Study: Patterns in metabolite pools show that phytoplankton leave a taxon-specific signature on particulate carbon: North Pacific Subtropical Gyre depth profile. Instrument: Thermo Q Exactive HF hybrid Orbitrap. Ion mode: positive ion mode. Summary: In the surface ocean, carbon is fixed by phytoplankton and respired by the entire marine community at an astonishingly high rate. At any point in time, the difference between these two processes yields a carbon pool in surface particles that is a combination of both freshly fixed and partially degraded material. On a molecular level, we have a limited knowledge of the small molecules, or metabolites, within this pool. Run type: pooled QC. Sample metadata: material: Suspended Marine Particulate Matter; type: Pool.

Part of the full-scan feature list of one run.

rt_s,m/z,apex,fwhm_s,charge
397,111.021,2.0e5,11,-
397,224.165,2.5e4,60,-
397,156.991,9.5e4,3,-
398,183.989,3.2e4,3,-
399,343.212,2.4e4,3,-
400,214.064,2.3e4,21,-
400,286.942,1.7e4,103,-
400,111.021,2.9e5,7,-
400,156.991,1.3e5,2,-
400,303.884,5.5e4,1,-
400,170.469,5.0e4,2,-
400,141.984,2.8e4,14,-
400,561.253,2.7e4,2,-
400,111.522,2.3e4,11,-
400,282.131,2.1e4,38,-
400,98.995,1.8e4,309,-
400,556.297,3.1e4,2,1
401,679.512,7.8e4,3,1
401,724.570,2.1e4,2,-
401,340.260,2.7e5,3,2
401,193.123,3.5e4,3,-
401,280.158,3.0e4,3,-
401,175.112,2.7e4,3,-
401,701.494,2.3e4,2,-
401,359.233,1.7e4,2,-
401,685.521,1.7e4,2,-
402,135.081,2.9e4,5,-
402,163.112,1.8e5,3,1
402,107.050,3.6e4,4,-
402,205.086,3.0e4,3,-
402,99.014,2.5e4,12,-
402,209.202,4.3e4,49,-
403,183.989,3.3e4,3,-
403,111.522,2.1e4,2,-
403,426.241,2.1e4,2,-
404,288.217,1.0e5,3,1
405,216.096,4.5e4,5,-
405,141.984,2.5e4,38,-
405,353.196,1.7e4,3,-
405,416.265,1.8e4,2,-
405,123.046,1.7e4,14,-
405,171.035,2.0e4,232,-
405,266.158,1.8e4,34,-
407,153.128,2.1e4,5,-
407,183.989,2.9e4,3,-
407,447.293,2.8e4,9,-
407,443.341,1.9e4,8,-
407,425.311,4.4e4,9,1
407,111.522,1.9e4,8,-
408,442.338,7.3e4,9,-
409,260.149,1.9e4,36,-
409,363.180,1.9e4,4,-
409,101.985,1.9e4,350,-
410,307.118,6.9e4,3,1
410,291.159,2.8e4,4,-
410,183.989,2.9e4,4,-
413,302.212,5.2e4,3,-
414,141.047,1.3e5,2,-
414,127.039,1.1e5,3,-
414,195.123,8.4e4,22,1
414,127.050,5.2e4,3,-
414,91.030,3.4e4,57,-
414,134.090,3.4e4,3,-
414,133.084,3.3e4,2,-
414,110.060,3.2e4,3,-
414,111.044,2.9e4,2,-
414,135.097,1.7e4,4,-
414,115.039,1.7e4,3,-
414,216.096,4.3e4,10,-
414,183.989,3.1e4,16,-
414,99.014,2.5e4,26,-
414,111.522,2.0e4,5,-
416,231.875,2.0e4,225,-
417,111.021,1.9e5,3,-
417,163.075,3.7e4,9,-
417,318.264,2.1e4,3,-
418,396.802,1.1e5,3,2
419,91.030,3.2e4,3,-
420,338.091,3.2e4,5,-
421,241.104,1.0e5,3,1
421,148.106,3.3e4,3,-
421,147.100,2.6e4,3,-
422,192.138,5.6e4,3,-
424,199.988,2.7e5,3,-
424,261.110,5.3e4,3,-
424,245.136,4.9e4,3,-
425,456.275,1.6e5,3,1
426,216.095,3.1e4,10,-
427,123.046,1.9e4,20,-
427,407.207,1.7e4,3,-
428,223.138,1.9e4,3,-
428,148.106,2.9e4,3,-
429,111.522,2.1e4,14,-
430,99.014,2.3e4,3,-
430,188.564,5.9e4,15,-
430,216.096,4.0e4,11,-
431,141.047,9.5e4,2,-
431,199.988,2.8e5,11,-
431,196.170,3.5e4,4,-
431,637.309,4.0e4,3,1
432,111.021,2.0e5,15,-
432,453.344,3.3e4,3,2
432,123.046,1.7e4,11,-
433,412.291,3.9e4,9,1
433,395.264,1.9e4,9,-
433,212.165,1.1e5,3,1
433,230.175,6.1e4,3,-
433,252.157,1.8e4,2,-
433,417.246,1.9e4,11,-
434,209.060,1.7e4,3,-
436,158.981,2.3e4,307,-
436,401.196,1.7e4,3,-
436,287.141,2.1e4,4,-
436,197.020,1.7e4,9,-
438,197.020,1.7e4,6,-
439,141.047,4.8e4,2,-
439,127.050,3.7e4,3,-
439,183.989,2.7e4,9,-
439,263.128,2.1e4,3,-
439,216.096,3.4e4,3,-
439,421.222,3.3e4,3,-
439,403.212,2.7e4,3,-
440,342.264,4.6e4,3,-
440,315.265,2.2e4,3,-
441,182.033,2.5e5,1,-
441,165.068,2.3e5,1,-
441,262.050,2.2e5,1,-
441,184.030,1.0e5,1,-
441,260.002,9.5e4,2,-
441,218.975,9.4e4,1,-
441,211.004,3.4e4,1,-
441,141.051,3.3e5,2,1
441,94.046,3.2e5,2,-
441,192.062,7.4e4,2,-
441,111.092,4.3e4,2,-
441,141.984,3.9e4,3,-
441,126.103,2.0e4,2,-
441,126.006,1.9e4,6,-
442,99.014,2.6e4,11,-
442,191.107,1.9e4,4,-
442,216.095,2.9e4,10,-
442,223.064,3.6e4,6,-
443,539.286,2.8e4,2,-
443,323.186,1.8e4,3,-
443,216.196,2.5e4,2,-
444,128.951,3.1e5,2,-
444,131.534,3.1e5,2,-
444,275.889,2.9e5,2,-
444,158.986,2.5e5,2,-
444,141.984,2.2e5,1,-
444,270.910,1.9e5,3,-
444,137.988,1.8e5,3,-
444,111.985,1.2e5,3,-
444,181.015,1.2e5,2,-
444,132.531,1.1e5,2,-
444,115.965,1.0e5,2,-
444,111.522,9.4e4,2,-
444,184.986,8.6e4,2,-
444,130.967,6.8e4,3,-
444,99.513,6.7e4,2,-
444,174.957,6.3e4,2,-
444,90.507,6.2e4,2,-
444,215.983,6.2e4,2,-
444,153.011,5.7e4,6,-
444,113.017,5.6e4,2,-
444,183.010,4.9e4,2,-
444,111.520,3.5e4,2,-
444,117.960,3.5e4,2,-
444,198.017,3.2e4,2,-
444,167.982,3.1e4,5,-
444,207.018,3.1e4,2,-
444,132.035,3.0e4,2,-
444,127.967,2.7e4,3,-
444,160.984,2.6e4,4,-
444,189.959,2.5e4,2,-
444,266.938,2.0e4,2,-
444,112.519,1.9e4,2,-
444,94.046,2.2e5,2,-
444,141.051,2.1e5,2,1
444,170.469,1.9e5,2,-
444,180.073,1.4e5,2,-
444,182.033,9.6e4,2,-
444,262.050,7.5e4,2,-
444,192.062,5.7e4,2,-
444,95.044,4.9e4,2,-
444,328.106,4.2e4,4,-
444,244.024,3.9e4,2,-
444,184.030,3.8e4,2,-
444,190.983,3.3e4,2,-
444,197.993,2.8e4,8,-
444,197.020,2.0e4,3,-
444,188.564,6.6e4,19,-
445,183.989,2.3e4,3,-
445,167.143,1.8e4,3,-
446,91.030,4.4e4,34,-
446,483.353,4.3e4,5,1
446,505.335,3.3e4,4,1
446,500.380,9.1e4,5,1
446,141.047,4.6e4,2,-
446,216.096,4.1e4,13,-
446,260.114,2.2e4,10,-
446,123.046,2.0e4,3,-
448,111.021,2.2e5,3,-
448,199.566,5.0e4,9,-
448,220.079,2.6e4,8,-
449,316.228,2.2e4,3,-
449,197.020,1.7e4,5,-
449,199.988,2.8e5,4,-
449,183.989,2.2e4,3,-
450,196.170,1.9e5,3,1
450,201.131,2.9e4,30,-
451,111.021,2.1e5,16,-
451,286.157,2.9e4,3,1
452,127.039,8.5e4,2,-
452,183.989,3.0e4,10,-
452,197.020,1.9e4,5,-
453,199.988,2.8e5,5,-
453,173.079,5.6e4,344,-
453,216.095,3.6e4,14,-
454,123.046,1.8e4,4,-
454,484.270,4.4e4,3,1
454,201.073,2.7e4,218,-
455,163.112,3.8e4,4,-
455,171.063,2.0e4,192,-
455,191.107,4.0e4,3,-
455,99.014,2.3e4,7,-
456,568.297,2.4e5,3,1
456,573.253,1.7e5,3,1
456,551.271,6.0e4,3,1
456,209.117,3.7e4,3,-
456,596.329,2.4e4,3,-
456,233.872,1.8e4,119,-
456,111.522,1.8e4,3,-
458,246.243,3.4e4,21,-
459,123.046,1.8e4,5,-
460,198.185,2.5e5,3,1
460,199.988,2.4e5,7,-
461,123.046,1.7e4,5,-
461,417.228,1.4e5,3,1
461,353.211,7.5e4,3,1
461,371.222,6.2e4,3,1
461,399.217,4.9e4,3,1
461,269.117,3.1e4,2,-
461,171.006,2.9e4,388,-
461,373.238,2.0e4,3,-
461,111.522,1.7e4,4,-
463,188.564,8.6e4,5,-
463,183.989,2.3e4,9,-
463,214.064,2.0e4,32,-
463,302.233,1.9e4,3,-
463,216.096,3.7e4,12,-
464,382.244,4.0e4,13,1
464,316.227,3.1e4,3,-
464,141.984,2.5e4,10,-
464,387.199,2.0e4,13,-
464,319.054,1.2e5,5,1
464,189.060,4.2e4,5,-
464,190.058,1.9e4,5,-
465,278.027,2.7e5,5,1
465,196.048,2.4e5,5,2
465,274.090,9.6e4,3,2
465,294.000,7.6e4,6,1
465,176.554,6.3e4,5,-
465,180.073,6.1e4,5,2
465,339.069,5.6e4,5,1
465,167.549,5.4e4,5,2
465,370.067,3.6e4,4,-
465,99.014,2.6e4,16,-
465,253.577,1.7e4,3,-
465,208.575,1.4e5,6,2
465,450.249,3.4e4,3,-
465,195.550,2.8e4,5,-
465,433.223,2.9e4,3,1
465,415.212,1.8e4,3,-
466,289.144,4.6e4,3,-
467,127.039,1.1e5,2,-
467,141.047,9.4e4,2,-
467,130.087,4.9e4,2,-
467,127.050,4.7e4,2,-
467,111.044,4.3e4,3,-
467,110.060,3.3e4,2,-
467,112.076,1.9e4,3,-
467,128.071,1.7e4,4,-
468,199.988,2.4e5,3,1
468,111.021,2.1e5,4,-
468,141.984,2.3e4,7,-
468,589.303,2.1e4,3,-
469,309.131,1.2e5,3,1
469,113.060,5.7e4,5,-
469,276.015,3.5e4,12,-
469,293.157,2.8e4,3,-
469,304.176,4.3e4,3,-
469,251.201,3.3e4,5,-
469,332.207,2.5e4,3,-
470,123.046,2.0e4,5,-
470,620.265,1.8e4,3,-
471,199.988,2.2e5,3,-
472,268.064,2.2e4,22,-
472,225.055,2.1e4,3,-
472,183.989,2.1e4,7,-
472,123.046,1.8e4,3,-
473,349.201,1.7e4,5,-
473,99.014,2.2e4,6,-
473,265.104,3.4e4,7,-
474,433.223,2.7e4,3,-
474,141.984,2.4e4,4,-
475,322.243,3.0e4,3,-
475,123.046,2.0e4,4,-
475,255.159,1.8e5,3,1
475,300.217,4.1e4,3,-
475,195.138,2.2e4,6,-
475,272.186,1.9e4,3,-
476,353.157,3.9e4,3,-
476,475.288,2.1e4,6,-
476,398.290,1.9e4,4,-
476,260.122,1.7e4,3,-
476,266.173,8.0e4,3,1
476,289.249,7.8e4,3,1
476,317.211,6.7e4,4,1
476,180.175,4.4e4,3,-
476,250.199,4.1e4,3,-
476,348.202,3.9e4,3,-
476,370.259,3.0e4,4,-
476,335.222,2.4e4,4,-
476,453.306,2.1e4,7,-
476,163.148,1.9e4,3,-
477,470.333,6.0e4,6,1
477,299.201,4.4e4,4,1
477,375.215,2.6e4,4,-
477,358.175,4.3e4,3,-
477,236.086,3.9e4,2,-
477,197.020,1.9e4,14,-
478,199.988,2.3e5,8,1
478,141.983,2.3e4,2,-
479,558.422,2.0e4,6,-
479,341.121,2.0e4,2,-
479,269.147,2.8e4,3,-
479,231.159,2.1e4,3,-
479,197.020,1.7e4,3,-
481,179.107,7.4e4,6,1
481,177.055,6.1e4,4,-
481,216.096,4.3e4,16,-
481,223.097,3.2e4,4,-
481,141.984,2.4e4,3,-
481,155.988,2.4e4,414,-
481,261.128,1.9e4,3,-
482,214.943,2.2e4,259,-
483,111.021,2.1e5,8,-
485,141.984,2.5e4,4,-
485,123.046,2.3e4,2,-
486,433.223,1.6e5,3,1
486,450.249,8.1e4,3,1
486,301.180,4.6e4,3,1
486,393.191,3.3e4,3,-
486,297.628,3.2e4,3,2
486,331.191,2.7e4,3,-
486,313.180,2.3e4,3,-
486,99.014,2.2e4,2,-
487,157.029,4.0e4,228,-
487,216.096,4.0e4,16,-
487,267.196,3.0e4,4,-
487,225.149,1.8e4,19,-
489,183.989,2.2e4,21,-
489,424.327,3.5e4,5,1
489,99.014,2.3e4,5,-
489,407.301,1.7e4,5,-
489,123.046,2.1e4,6,-
491,111.021,2.0e5,11,-
492,200.008,3.3e4,344,-
492,198.011,9.2e4,368,-
492,141.984,2.5e4,7,-
494,347.186,3.2e4,3,-
494,277.107,3.3e4,3,-
494,141.983,2.1e4,2,-
494,123.046,2.0e4,5,-
494,620.264,1.8e4,3,-
495,111.522,1.7e4,4,-
495,91.030,5.6e4,45,-
495,260.555,2.2e4,3,-
496,141.047,1.0e5,2,-
496,127.039,8.9e4,3,-
496,127.050,7.1e4,2,-
496,99.014,2.4e4,5,-
496,267.196,1.7e4,4,-
496,141.984,2.5e4,2,-
497,281.117,2.6e4,3,-
497,188.564,7.7e4,4,-
497,199.988,2.3e5,14,-
497,145.035,1.7e5,417,-
498,433.223,2.1e4,6,-
498,150.996,1.8e4,76,-
498,277.180,1.9e4,3,-
499,216.096,4.7e4,7,-
499,123.046,2.4e4,5,-
499,186.118,1.8e4,17,-
499,223.163,5.9e4,29,-
499,188.564,8.6e4,2,-
499,116.053,5.2e4,49,-
499,97.515,2.9e4,312,-
499,183.136,2.5e4,30,-
